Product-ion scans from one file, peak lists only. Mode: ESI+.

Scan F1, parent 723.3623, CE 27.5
[(217.0387, 1);(223.1015, 3);(241.1109, 60);(259.1216, 68);(267.0898, 16);(285.1008, 77);(303.1115, 45);(308.1188, 1);(495.2264, 100)]

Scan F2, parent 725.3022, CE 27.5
[(168.1020, 71);(222.1126, 8);(236.1286, 7);(365.1129, 9);(369.1065, 8);(383.1234, 10);(508.2110, 21);(536.2026, 10);(568.2292, 100);(643.2369, 7)]

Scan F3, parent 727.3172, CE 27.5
[(293.1284, 9);(325.1178, 15);(351.0975, 19);(353.1497, 18);(366.1212, 48);(369.1436, 14);(371.1594, 10);(397.1390, 10);(398.1473, 26);(570.2454, 100)]

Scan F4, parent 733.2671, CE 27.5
[(97.0290, 29);(230.0927, 7);(259.1188, 95);(277.1297, 28);(284.1141, 7);(302.1248, 40);(373.1507, 13);(391.1611, 16);(398.1452, 6);(733.2672, 100)]

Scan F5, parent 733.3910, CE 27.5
[(75.8969, 1);(83.9548, 1);(100.8903, 1);(226.2467, 1);(285.0407, 1);(305.7793, 1);(349.3935, 1);(402.8244, 1);(436.6552, 1);(733.3918, 100)]

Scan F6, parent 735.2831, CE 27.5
[(97.0291, 24);(230.0929, 7);(259.1189, 96);(277.1294, 27);(284.1141, 7);(302.1246, 48);(373.1509, 14);(391.1620, 25);(595.2375, 3);(735.2824, 100)]

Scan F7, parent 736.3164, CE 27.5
[(137.0598, 41);(175.0752, 7);(189.0911, 7);(213.0909, 12);(219.1012, 7);(243.1011, 15);(273.1122, 27);(367.1536, 14);(379.1533, 7);(397.1644, 100)]

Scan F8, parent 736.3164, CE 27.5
[(137.0598, 41);(175.0752, 7);(189.0911, 7);(213.0909, 12);(219.1012, 7);(243.1011, 15);(273.1122, 27);(367.1536, 14);(379.1533, 7);(397.1644, 100)]

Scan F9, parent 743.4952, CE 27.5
[(72.0452, 10);(76.0513, 43);(102.0556, 4);(118.0502, 20);(120.0654, 3);(159.0878, 4);(160.0717, 39);(177.0983, 100);(384.2458, 3);(743.4963, 14)]

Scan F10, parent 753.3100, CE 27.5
[(81.0341, 1);(543.2034, 3);(571.2321, 8);(587.2226, 1);(599.2181, 1);(615.2186, 1);(657.2333, 1);(689.2563, 4);(721.2843, 100);(753.3175, 7)]

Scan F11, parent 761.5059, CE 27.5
[(72.0451, 8);(74.0608, 2);(76.0513, 36);(102.0553, 2);(118.0502, 19);(131.0928, 2);(159.0875, 5);(160.0716, 35);(177.0983, 100);(761.5032, 22)]

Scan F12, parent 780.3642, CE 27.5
[(97.0289, 11);(117.0337, 2);(145.0285, 25);(167.0340, 6);(177.0546, 100);(189.0548, 6);(273.0754, 4);(291.0861, 6);(309.0968, 5);(471.1508, 2)]

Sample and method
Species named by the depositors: Astragalus membranaceus
Instrument: Q Exactive
Project: Reference metabolome of Astragalus membranaceus, several tissues, redundant spectra removed
